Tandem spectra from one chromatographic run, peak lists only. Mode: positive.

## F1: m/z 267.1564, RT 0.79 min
83.084, 253 / 91.053, 184 / 98.983, 187 / 101.061, 208 / 109.066, 256 / 125.055, 190 / 146.108, 187 / 147.088, 208 / 171.065, 229 / 171.086, 196 / 189.096, 190 / 205.052, 190 / 209.051, 244 / 218.080, 196 / 223.141, 193 / 245.054, 274 / 257.141, 238 / 267.157, 999

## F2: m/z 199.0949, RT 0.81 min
92.056, 308 / 113.064, 419 / 113.097, 282 / 125.098, 611 / 127.116, 363 / 140.047, 363 / 155.070, 333 / 156.060, 338 / 163.076, 596 / 175.005, 389 / 176.970, 298 / 177.050, 368 / 178.048, 419 / 180.009, 318 / 181.088, 696 / 182.117, 288 / 183.099, 363 / 199.096, 999

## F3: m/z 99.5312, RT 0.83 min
98.985, 889 / 99.044, 999 / 99.084, 486

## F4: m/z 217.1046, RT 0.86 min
86.058, 303 / 99.046, 214 / 127.074, 173 / 141.058, 214 / 145.088, 199 / 147.085, 201 / 155.107, 170 / 156.099, 194 / 164.095, 188 / 168.072, 162 / 173.080, 160 / 183.101, 254 / 184.024, 194 / 186.095, 191 / 194.082, 194 / 198.124, 186 / 204.056, 170 / 217.106, 999

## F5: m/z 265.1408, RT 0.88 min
99.043, 196 / 107.074, 205 / 127.031, 162 / 136.073, 182 / 149.983, 194 / 153.096, 185 / 167.068, 168 / 181.005, 230 / 189.173, 239 / 208.071, 248 / 223.096, 262 / 231.140, 171 / 234.161, 205 / 237.139, 213 / 241.062, 174 / 243.088, 174 / 248.123, 230 / 265.140, 999

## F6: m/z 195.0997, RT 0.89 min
93.065, 345 / 95.049, 292 / 124.051, 308 / 133.086, 298 / 136.935, 308 / 136.977, 335 / 139.981, 308 / 151.036, 632 / 151.113, 340 / 153.133, 351 / 161.028, 367 / 163.065, 308 / 164.080, 292 / 165.093, 340 / 171.996, 303 / 172.990, 468 / 176.148, 292 / 195.098, 999

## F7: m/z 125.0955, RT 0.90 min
79.051, 240 / 83.046, 225 / 91.053, 236 / 97.062, 332 / 99.084, 162 / 104.028, 288 / 107.083, 225 / 119.066, 302 / 125.095, 999

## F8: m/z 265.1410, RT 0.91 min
109.108, 350 / 127.085, 455 / 135.122, 439 / 147.083, 511 / 163.039, 400 / 163.111, 350 / 172.075, 355 / 183.097, 328 / 185.063, 366 / 189.126, 339 / 203.049, 333 / 207.014, 439 / 209.118, 483 / 213.135, 350 / 217.091, 372 / 247.140, 405 / 253.149, 344 / 265.140, 999

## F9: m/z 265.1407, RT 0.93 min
131.083, 188 / 151.072, 219 / 153.088, 230 / 163.116, 233 / 165.054, 185 / 166.093, 202 / 181.085, 195 / 191.061, 223 / 191.108, 188 / 207.097, 202 / 209.130, 261 / 223.051, 247 / 224.065, 233 / 231.153, 216 / 242.094, 205 / 244.124, 202 / 261.176, 191 / 265.140, 999

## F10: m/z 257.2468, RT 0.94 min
95.053, 171 / 99.114, 179 / 119.988, 171 / 121.108, 199 / 147.085, 256 / 163.077, 185 / 169.021, 179 / 169.089, 176 / 180.094, 213 / 191.176, 182 / 192.077, 188 / 201.003, 182 / 207.103, 194 / 221.082, 185 / 233.073, 179 / 235.029, 199 / 239.127, 213 / 257.250, 999

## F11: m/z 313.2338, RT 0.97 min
105.069, 128 / 125.034, 124 / 139.039, 181 / 155.087, 122 / 165.131, 120 / 169.047, 116 / 170.049, 128 / 183.100, 287 / 202.961, 124 / 213.077, 118 / 233.091, 130 / 238.028, 149 / 239.032, 116 / 245.098, 133 / 247.025, 120 / 288.109, 120 / 295.195, 226 / 313.237, 999

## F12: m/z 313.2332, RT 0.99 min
85.096, 132 / 91.056, 144 / 129.090, 136 / 141.093, 132 / 158.999, 161 / 181.050, 132 / 181.120, 136 / 183.098, 301 / 189.058, 157 / 190.060, 136 / 211.059, 132 / 211.129, 142 / 215.154, 132 / 221.102, 161 / 222.055, 155 / 231.074, 144 / 279.130, 138 / 313.236, 999

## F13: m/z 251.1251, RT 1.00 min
123.052, 183 / 125.098, 201 / 133.089, 216 / 141.053, 174 / 147.124, 204 / 155.110, 186 / 170.997, 222 / 179.068, 180 / 179.111, 165 / 187.038, 207 / 189.088, 312 / 196.993, 180 / 211.033, 168 / 212.030, 171 / 217.086, 207 / 233.085, 177 / 238.163, 204 / 251.128, 999

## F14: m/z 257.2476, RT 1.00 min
85.036, 297 / 111.084, 330 / 113.095, 278 / 121.099, 264 / 167.112, 353 / 168.020, 339 / 171.036, 259 / 175.074, 245 / 185.147, 278 / 189.082, 335 / 192.049, 400 / 192.085, 400 / 197.010, 316 / 220.010, 297 / 221.111, 245 / 239.204, 250 / 249.085, 316 / 257.251, 999

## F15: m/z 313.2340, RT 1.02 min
93.069, 147 / 109.099, 147 / 136.071, 138 / 164.965, 147 / 166.088, 138 / 167.014, 184 / 170.057, 172 / 183.100, 320 / 187.146, 131 / 203.148, 152 / 211.165, 143 / 223.058, 170 / 235.144, 138 / 237.096, 143 / 268.169, 145 / 273.140, 145 / 293.215, 136 / 313.233, 999

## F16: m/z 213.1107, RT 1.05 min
107.053, 490 / 110.069, 426 / 113.095, 401 / 125.983, 356 / 127.076, 350 / 130.085, 375 / 135.117, 522 / 137.093, 388 / 153.093, 356 / 155.108, 407 / 165.054, 414 / 177.089, 369 / 178.059, 452 / 192.057, 585 / 195.063, 999 / 197.117, 643 / 201.095, 414 / 213.110, 681

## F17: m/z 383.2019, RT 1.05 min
125.058, 185 / 157.024, 172 / 181.080, 150 / 182.085, 203 / 183.100, 923 / 207.057, 160 / 209.075, 218 / 211.089, 180 / 223.095, 999 / 225.066, 210 / 225.111, 165 / 229.044, 160 / 235.053, 177 / 239.094, 167 / 239.127, 157 / 245.122, 165 / 259.102, 172 / 312.949, 170

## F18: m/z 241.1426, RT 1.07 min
85.100, 568 / 99.041, 365 / 125.100, 526 / 135.078, 341 / 139.119, 365 / 165.003, 359 / 166.036, 455 / 183.067, 413 / 183.101, 879 / 191.100, 407 / 197.104, 479 / 200.128, 455 / 204.090, 389 / 205.034, 347 / 209.062, 413 / 219.111, 395 / 224.041, 371 / 241.140, 999

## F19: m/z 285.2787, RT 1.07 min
104.075, 622 / 125.098, 999 / 153.054, 655 / 155.102, 766 / 157.052, 744 / 187.062, 644 / 197.054, 633 / 200.173, 766 / 210.089, 777 / 213.100, 810 / 217.071, 722 / 223.096, 644 / 224.989, 699 / 240.195, 666 / 241.086, 655 / 245.064, 655 / 253.073, 710 / 268.234, 644

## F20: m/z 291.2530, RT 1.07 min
89.059, 572 / 96.939, 310 / 123.041, 320 / 139.037, 999 / 146.055, 286 / 147.010, 286 / 151.039, 354 / 151.098, 286 / 172.077, 330 / 183.067, 306 / 200.091, 325 / 210.052, 320 / 216.126, 354 / 255.123, 310 / 258.044, 349 / 259.146, 315 / 267.990, 286 / 273.091, 330

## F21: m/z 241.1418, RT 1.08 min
121.102, 313 / 138.089, 313 / 140.047, 324 / 149.069, 335 / 170.976, 372 / 179.044, 372 / 179.098, 324 / 181.084, 430 / 183.097, 776 / 198.094, 292 / 199.088, 324 / 205.196, 292 / 219.079, 404 / 222.126, 452 / 223.046, 351 / 223.144, 308 / 234.094, 313 / 241.140, 999

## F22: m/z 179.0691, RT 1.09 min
95.044, 384 / 95.974, 412 / 97.990, 517 / 133.098, 377 / 142.943, 489 / 143.108, 447 / 143.970, 685 / 146.996, 405 / 147.037, 489 / 155.063, 433 / 155.990, 419 / 157.074, 447 / 160.074, 405 / 160.111, 566 / 164.062, 510 / 169.019, 433 / 171.083, 776 / 179.068, 999

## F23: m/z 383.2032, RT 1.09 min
155.110, 342 / 165.070, 392 / 173.984, 337 / 181.085, 486 / 183.099, 999 / 194.983, 342 / 203.049, 524 / 209.078, 491 / 223.093, 800 / 223.146, 386 / 224.092, 596 / 225.069, 541 / 225.111, 546 / 235.077, 386 / 254.102, 414 / 261.132, 342 / 265.109, 342 / 299.102, 392

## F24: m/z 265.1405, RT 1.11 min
85.102, 202 / 116.083, 186 / 125.094, 199 / 135.079, 208 / 141.096, 202 / 155.026, 221 / 155.107, 218 / 181.077, 227 / 183.109, 243 / 196.026, 208 / 207.096, 285 / 209.085, 211 / 209.117, 218 / 219.035, 186 / 233.046, 202 / 245.023, 186 / 249.112, 211 / 265.141, 999

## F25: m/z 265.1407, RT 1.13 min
85.104, 147 / 95.090, 287 / 96.044, 133 / 147.049, 145 / 183.103, 154 / 194.088, 165 / 203.029, 136 / 209.121, 282 / 223.138, 142 / 231.134, 138 / 232.042, 138 / 238.037, 154 / 247.040, 145 / 247.127, 133 / 248.132, 163 / 248.941, 131 / 254.048, 131 / 265.142, 999

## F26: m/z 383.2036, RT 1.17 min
97.029, 255 / 125.098, 238 / 137.054, 296 / 183.097, 900 / 203.119, 300 / 221.070, 247 / 223.094, 584 / 224.090, 243 / 224.131, 238 / 224.990, 284 / 225.071, 382 / 225.107, 999 / 227.090, 514 / 247.103, 362 / 269.212, 247 / 271.146, 247 / 278.151, 300 / 341.078, 275

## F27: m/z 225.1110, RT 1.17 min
99.989, 112 / 109.102, 145 / 115.098, 108 / 121.099, 157 / 126.948, 132 / 135.120, 127 / 137.096, 155 / 143.105, 108 / 148.059, 105 / 151.093, 117 / 154.057, 113 / 180.062, 107 / 183.099, 193 / 184.096, 108 / 193.109, 112 / 207.136, 226 / 209.155, 291 / 225.110, 999

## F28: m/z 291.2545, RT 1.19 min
89.058, 553 / 104.043, 316 / 125.098, 302 / 139.039, 999 / 143.115, 302 / 145.088, 316 / 152.040, 302 / 177.134, 339 / 181.053, 525 / 199.063, 432 / 207.061, 297 / 208.066, 381 / 216.047, 321 / 217.121, 474 / 253.058, 339 / 263.077, 288 / 268.078, 362 / 291.257, 428

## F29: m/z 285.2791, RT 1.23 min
79.051, 488 / 93.074, 518 / 95.085, 466 / 97.103, 481 / 107.080, 481 / 122.033, 474 / 135.082, 459 / 168.079, 459 / 170.096, 540 / 181.091, 496 / 183.099, 999 / 195.111, 444 / 204.070, 474 / 206.126, 503 / 224.959, 466 / 229.210, 466 / 245.070, 437 / 285.275, 888

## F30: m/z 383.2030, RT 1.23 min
143.106, 210 / 167.045, 192 / 181.087, 272 / 183.099, 640 / 193.095, 186 / 199.142, 220 / 207.098, 189 / 209.079, 319 / 211.096, 319 / 221.080, 213 / 223.094, 999 / 225.025, 198 / 225.108, 501 / 227.126, 207 / 253.106, 176 / 304.677, 201 / 308.087, 186 / 381.183, 250

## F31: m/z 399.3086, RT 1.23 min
95.048, 223 / 183.098, 530 / 209.062, 216 / 209.085, 344 / 211.096, 276 / 225.040, 216 / 225.107, 348 / 232.094, 265 / 239.085, 454 / 239.122, 390 / 240.089, 412 / 241.142, 352 / 251.088, 227 / 263.066, 231 / 270.976, 220 / 331.128, 261 / 384.110, 265 / 399.306, 999

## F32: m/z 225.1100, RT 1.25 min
85.030, 268 / 95.086, 172 / 99.078, 175 / 107.092, 177 / 109.098, 177 / 125.062, 161 / 141.957, 164 / 159.966, 175 / 167.066, 169 / 169.125, 172 / 183.100, 169 / 193.120, 183 / 207.072, 314 / 207.136, 248 / 209.082, 213 / 209.158, 197 / 214.117, 191 / 225.108, 999

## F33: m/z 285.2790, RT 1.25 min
85.099, 653 / 101.061, 577 / 111.079, 547 / 136.117, 749 / 150.076, 547 / 153.052, 567 / 177.073, 567 / 179.079, 711 / 199.027, 999 / 199.060, 538 / 221.085, 557 / 223.043, 547 / 249.204, 557 / 263.020, 567 / 263.076, 663 / 265.088, 577 / 267.158, 557 / 267.236, 644

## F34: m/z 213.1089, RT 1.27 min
98.977, 274 / 104.053, 296 / 121.099, 279 / 141.006, 300 / 149.091, 261 / 151.038, 390 / 153.052, 270 / 167.072, 330 / 173.046, 296 / 184.096, 270 / 185.023, 373 / 185.068, 360 / 190.987, 283 / 195.086, 296 / 197.049, 279 / 201.088, 279 / 205.108, 261 / 213.110, 999

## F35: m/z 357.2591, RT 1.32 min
107.086, 162 / 129.974, 177 / 171.096, 142 / 174.083, 145 / 175.116, 189 / 183.099, 999 / 197.043, 150 / 197.078, 194 / 197.114, 157 / 199.064, 206 / 199.094, 160 / 205.063, 140 / 217.076, 162 / 277.098, 162 / 306.032, 169 / 337.011, 155 / 355.290, 142 / 357.261, 800

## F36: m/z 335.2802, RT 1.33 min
89.061, 741 / 114.093, 887 / 158.919, 606 / 159.082, 842 / 171.085, 718 / 177.081, 651 / 194.992, 617 / 195.125, 999 / 196.082, 718 / 197.032, 696 / 213.117, 909 / 222.162, 707 / 229.210, 640 / 241.102, 640 / 295.191, 606 / 297.087, 808 / 316.073, 674 / 317.127, 640

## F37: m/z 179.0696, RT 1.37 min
97.029, 608 / 98.068, 421 / 119.086, 406 / 121.103, 526 / 122.061, 548 / 128.028, 563 / 137.058, 428 / 142.094, 901 / 143.110, 541 / 147.051, 548 / 153.066, 436 / 155.043, 511 / 158.080, 451 / 160.056, 473 / 162.090, 398 / 170.083, 579 / 171.086, 533 / 179.072, 999

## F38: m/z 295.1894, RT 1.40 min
130.088, 234 / 135.080, 266 / 149.059, 266 / 149.098, 234 / 177.086, 282 / 183.097, 999 / 195.117, 338 / 200.071, 294 / 203.052, 282 / 207.092, 234 / 208.996, 258 / 213.074, 246 / 221.102, 298 / 226.034, 258 / 252.119, 318 / 261.019, 238 / 275.211, 282 / 295.193, 258

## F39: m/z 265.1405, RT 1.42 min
85.102, 178 / 100.941, 213 / 137.100, 152 / 142.996, 133 / 143.038, 141 / 151.110, 122 / 153.059, 135 / 174.023, 172 / 183.054, 126 / 190.090, 135 / 195.094, 126 / 195.133, 124 / 198.021, 135 / 209.123, 131 / 246.147, 148 / 249.152, 144 / 263.230, 128 / 265.141, 999

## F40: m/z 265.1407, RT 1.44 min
87.011, 275 / 113.964, 196 / 157.089, 203 / 159.112, 247 / 162.079, 203 / 172.095, 220 / 175.058, 203 / 180.090, 213 / 181.056, 213 / 189.080, 220 / 197.049, 199 / 201.060, 199 / 209.151, 227 / 217.074, 247 / 217.097, 264 / 249.179, 247 / 261.070, 254 / 265.142, 999

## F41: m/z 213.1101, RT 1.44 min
97.062, 700 / 107.051, 999 / 109.101, 775 / 125.038, 987 / 140.045, 837 / 153.056, 762 / 153.092, 712 / 154.037, 725 / 154.079, 825 / 155.077, 800 / 167.073, 812 / 168.105, 962 / 173.062, 862 / 177.092, 787 / 191.064, 725 / 194.071, 987 / 195.072, 825 / 210.084, 700

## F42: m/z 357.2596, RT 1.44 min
154.089, 174 / 155.075, 220 / 183.101, 645 / 184.098, 303 / 195.061, 388 / 197.083, 300 / 199.093, 351 / 201.048, 217 / 217.085, 188 / 218.994, 185 / 228.107, 177 / 263.085, 183 / 325.064, 188 / 338.381, 217 / 340.205, 208 / 355.203, 185 / 355.284, 411 / 357.260, 999

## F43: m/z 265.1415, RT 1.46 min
101.061, 225 / 123.058, 260 / 125.096, 199 / 139.109, 205 / 143.115, 199 / 156.146, 205 / 171.072, 299 / 184.078, 218 / 186.076, 228 / 199.074, 221 / 203.055, 199 / 205.037, 221 / 207.102, 241 / 220.098, 211 / 223.046, 293 / 237.020, 218 / 249.148, 247 / 265.139, 999

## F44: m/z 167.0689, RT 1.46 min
83.011, 621 / 96.023, 481 / 107.085, 777 / 109.068, 511 / 110.061, 392 / 121.103, 400 / 125.086, 466 / 125.996, 414 / 127.076, 414 / 136.018, 503 / 139.077, 437 / 141.055, 385 / 148.969, 422 / 149.096, 385 / 151.075, 496 / 153.027, 451 / 157.117, 548 / 167.071, 999

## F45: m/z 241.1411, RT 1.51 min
113.059, 274 / 121.103, 323 / 123.079, 598 / 125.054, 313 / 143.112, 338 / 148.083, 269 / 161.061, 309 / 171.088, 309 / 183.099, 999 / 189.061, 309 / 189.112, 289 / 210.156, 313 / 223.100, 279 / 223.170, 279 / 225.114, 279 / 225.144, 421 / 233.097, 294 / 241.143, 700

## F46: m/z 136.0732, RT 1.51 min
93.067, 113 / 94.075, 382 / 97.068, 289 / 97.995, 225 / 119.058, 225 / 124.053, 269 / 136.072, 999

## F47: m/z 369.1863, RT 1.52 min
116.072, 284 / 139.116, 257 / 151.117, 233 / 161.043, 245 / 173.096, 241 / 180.091, 264 / 181.018, 268 / 181.085, 214 / 183.100, 999 / 184.101, 622 / 195.100, 377 / 209.077, 995 / 211.098, 459 / 212.099, 245 / 269.120, 222 / 278.131, 257 / 311.151, 225 / 367.218, 420

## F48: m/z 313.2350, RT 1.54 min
99.045, 162 / 113.129, 124 / 133.093, 117 / 149.064, 115 / 159.127, 145 / 173.044, 134 / 179.111, 153 / 183.098, 187 / 199.094, 132 / 219.088, 126 / 225.110, 126 / 231.131, 119 / 235.135, 126 / 255.038, 170 / 277.180, 151 / 285.083, 168 / 297.128, 126 / 313.234, 999

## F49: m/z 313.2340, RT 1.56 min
107.086, 131 / 125.096, 156 / 127.083, 149 / 147.114, 138 / 172.051, 131 / 183.098, 188 / 189.033, 142 / 195.128, 191 / 199.095, 142 / 204.116, 145 / 210.124, 136 / 217.077, 153 / 237.096, 131 / 253.108, 136 / 271.091, 153 / 293.210, 180 / 297.062, 134 / 313.236, 999

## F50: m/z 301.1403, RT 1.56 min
123.076, 287 / 129.051, 407 / 131.074, 309 / 137.054, 313 / 159.076, 317 / 168.064, 274 / 183.107, 309 / 189.093, 334 / 192.096, 304 / 199.069, 527 / 207.092, 296 / 223.093, 360 / 229.096, 416 / 273.103, 343 / 283.150, 334 / 283.174, 291 / 299.144, 283 / 301.138, 999

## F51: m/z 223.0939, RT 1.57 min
75.917, 397 / 81.033, 304 / 81.070, 326 / 123.078, 348 / 130.049, 425 / 141.959, 320 / 154.991, 381 / 162.102, 320 / 166.126, 315 / 182.976, 320 / 183.141, 359 / 184.072, 337 / 189.130, 436 / 191.064, 353 / 195.078, 337 / 197.113, 315 / 216.070, 326 / 223.095, 999

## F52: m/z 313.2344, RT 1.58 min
97.103, 162 / 168.139, 170 / 183.086, 215 / 183.104, 252 / 190.084, 165 / 190.134, 165 / 199.135, 244 / 207.095, 170 / 208.103, 175 / 227.105, 162 / 236.145, 170 / 238.080, 167 / 249.050, 191 / 255.165, 165 / 261.148, 178 / 276.211, 170 / 311.224, 231 / 313.234, 999

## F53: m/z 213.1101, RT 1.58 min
84.959, 441 / 96.052, 492 / 109.066, 455 / 110.067, 397 / 111.079, 455 / 125.062, 404 / 130.060, 514 / 130.085, 558 / 135.045, 404 / 151.115, 551 / 151.144, 470 / 167.074, 566 / 176.117, 404 / 177.092, 492 / 184.010, 419 / 189.977, 639 / 197.113, 485 / 213.112, 999

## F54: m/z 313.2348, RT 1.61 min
139.997, 103 / 153.047, 96 / 163.109, 121 / 167.145, 103 / 173.057, 115 / 183.097, 243 / 185.050, 117 / 212.172, 108 / 230.081, 110 / 234.919, 110 / 237.098, 144 / 246.138, 112 / 291.049, 108 / 291.694, 115 / 297.076, 132 / 297.138, 101 / 305.211, 117 / 313.237, 999

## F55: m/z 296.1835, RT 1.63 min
91.053, 249 / 157.142, 202 / 158.058, 209 / 171.062, 249 / 172.080, 263 / 183.099, 999 / 186.033, 227 / 194.091, 206 / 199.111, 289 / 207.109, 224 / 209.125, 213 / 209.154, 202 / 213.149, 202 / 218.089, 206 / 227.060, 379 / 239.241, 209 / 277.175, 216 / 294.140, 220

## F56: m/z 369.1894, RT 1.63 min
133.103, 255 / 135.080, 198 / 181.082, 214 / 183.097, 757 / 184.103, 236 / 185.047, 211 / 187.043, 239 / 192.091, 214 / 194.091, 198 / 197.052, 191 / 199.065, 233 / 202.933, 223 / 209.081, 999 / 210.061, 252 / 223.102, 220 / 303.110, 223 / 353.015, 233 / 367.210, 415

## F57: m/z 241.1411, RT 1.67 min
85.065, 316 / 86.058, 288 / 125.095, 613 / 127.051, 274 / 129.031, 353 / 129.051, 288 / 141.091, 483 / 149.096, 349 / 155.092, 316 / 181.083, 376 / 181.133, 274 / 182.084, 288 / 183.099, 492 / 183.151, 274 / 184.110, 372 / 207.136, 321 / 209.154, 344 / 241.145, 999

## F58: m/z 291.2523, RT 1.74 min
89.060, 531 / 123.041, 999 / 130.054, 629 / 139.041, 908 / 165.055, 552 / 177.084, 440 / 199.007, 552 / 199.114, 531 / 203.021, 552 / 207.037, 433 / 207.065, 545 / 233.033, 496 / 251.037, 797 / 255.060, 440 / 255.174, 475 / 261.103, 468 / 273.078, 580 / 291.255, 545

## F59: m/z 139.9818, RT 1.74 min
88.023, 263 / 93.068, 370 / 95.051, 336 / 97.064, 731 / 99.076, 268 / 100.048, 331 / 109.041, 268 / 111.045, 278 / 116.966, 497 / 117.038, 351 / 119.051, 331 / 121.026, 458 / 121.969, 429 / 123.043, 283 / 123.078, 458 / 126.962, 278 / 129.029, 317 / 139.981, 999

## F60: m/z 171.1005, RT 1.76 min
83.084, 306 / 85.028, 294 / 94.075, 319 / 99.027, 302 / 107.089, 298 / 117.068, 264 / 125.093, 617 / 135.075, 432 / 140.042, 336 / 143.110, 298 / 153.055, 479 / 153.091, 529 / 154.096, 273 / 155.065, 315 / 156.074, 302 / 160.053, 336 / 161.046, 269 / 171.099, 999

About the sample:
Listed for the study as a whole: Homo sapiens, environmental samples
MS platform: maXis
Preparation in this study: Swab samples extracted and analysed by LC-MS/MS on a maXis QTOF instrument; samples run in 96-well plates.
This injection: material: house floor surface
Data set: Amazon skin and environmental samples
Tags: Amazon, skin, environment
Repository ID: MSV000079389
